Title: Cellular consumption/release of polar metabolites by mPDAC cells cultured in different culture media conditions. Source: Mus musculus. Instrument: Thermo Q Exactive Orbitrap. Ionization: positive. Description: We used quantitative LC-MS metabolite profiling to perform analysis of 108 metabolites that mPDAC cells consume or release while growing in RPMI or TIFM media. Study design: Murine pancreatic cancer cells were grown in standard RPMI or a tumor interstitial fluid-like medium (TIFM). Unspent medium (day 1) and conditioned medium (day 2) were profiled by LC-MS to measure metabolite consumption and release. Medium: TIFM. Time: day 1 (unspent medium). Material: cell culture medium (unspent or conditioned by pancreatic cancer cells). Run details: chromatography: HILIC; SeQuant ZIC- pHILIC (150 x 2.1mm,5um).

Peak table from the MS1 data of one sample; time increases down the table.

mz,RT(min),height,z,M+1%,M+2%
89.098,14.07,5.7e4,-,-,-
865.315,14.07,4.8e4,-,-,-
222.149,14.07,4.4e4,-,-,-
275.104,14.07,4.3e4,-,-,-
340.191,14.07,4.1e4,-,-,-
365.208,14.07,3.7e4,-,-,-
129.103,14.09,9.5e5,1,7,-
191.077,14.09,4.2e5,-,-,-
148.110,14.09,3.3e5,-,-,-
160.181,14.09,1.1e5,-,-,-
364.222,14.09,1.0e5,-,-,-
135.103,14.09,6.9e4,-,-,-
191.103,14.09,5.7e4,-,-,-
662.500,14.09,5.3e4,-,-,-
481.018,14.09,4.4e4,-,-,-
236.074,14.09,4.2e4,-,-,-
358.201,14.11,6.1e5,-,-,-
159.503,14.11,8.5e4,-,-,-
163.116,14.11,6.0e4,-,-,-
154.123,14.11,5.6e4,-,-,-
168.069,14.11,5.1e4,-,-,-
154.130,14.11,4.9e4,-,-,-
553.799,14.11,4.6e4,-,-,-
138.067,14.11,4.1e4,-,-,-
401.249,14.11,4.0e4,-,-,-
360.181,14.11,3.9e4,-,-,-
147.108,14.13,3.1e5,-,-,-
149.117,14.13,1.7e5,-,-,-
424.001,14.13,1.2e5,-,-,-
147.094,14.13,9.7e4,-,-,-
147.103,14.13,8.8e4,-,-,-
135.123,14.13,7.4e4,-,-,-
315.159,14.13,6.5e4,-,-,-
196.081,14.13,6.3e4,-,-,-
147.125,14.13,5.4e4,-,-,-
96.045,14.13,4.4e4,-,-,-
147.138,14.13,4.3e4,-,-,-
130.071,14.13,4.2e4,-,-,-
118.089,14.13,4.1e4,-,-,-
315.254,14.13,4.0e4,-,-,-
